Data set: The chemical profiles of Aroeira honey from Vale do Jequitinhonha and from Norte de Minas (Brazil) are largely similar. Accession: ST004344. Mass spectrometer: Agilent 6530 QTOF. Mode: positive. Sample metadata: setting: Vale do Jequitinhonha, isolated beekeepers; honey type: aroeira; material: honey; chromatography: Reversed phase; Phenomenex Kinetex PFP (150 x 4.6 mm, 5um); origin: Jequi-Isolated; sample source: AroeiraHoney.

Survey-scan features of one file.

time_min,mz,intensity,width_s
3.36,422.163,1.2e3,4
3.37,200.129,3.8e3,3
3.37,437.127,3.6e3,3
3.37,344.133,2.8e3,3
3.37,380.191,2.6e3,3
3.37,331.100,2.5e3,3
3.37,276.091,2.4e3,4
3.37,349.107,2.1e3,3
3.37,290.161,2.0e3,3
3.37,333.116,2.0e3,3
3.37,405.128,1.9e3,2
3.37,157.008,1.9e3,24
3.37,180.066,1.8e3,3
3.37,142.051,1.6e3,3
3.37,509.147,1.3e3,2
3.37,152.903,1.3e3,29
3.37,360.163,1.3e3,4
3.37,116.107,1.3e3,6
3.37,511.163,1.1e3,2
3.37,141.957,1.1e3,10
3.37,144.066,1.0e3,5
3.38,303.069,4.1e3,3
3.38,226.071,3.7e3,3
3.38,312.115,3.3e3,4
3.38,158.118,3.2e3,3
3.38,192.067,2.1e3,2
3.38,476.140,2.0e3,2
3.38,114.057,1.9e3,3
3.38,130.123,1.8e3,2
3.38,398.156,1.7e3,2
3.38,367.113,1.7e3,3
3.38,305.087,1.4e3,4
3.38,256.153,1.2e3,2
3.38,159.068,1.0e3,4
3.38,305.122,1.0e3,2
3.38,162.075,1.5e3,5
3.38,158.154,1.5e3,5
3.38,367.106,1.3e3,7
3.38,250.109,1.2e3,3
3.38,353.304,1.2e3,22
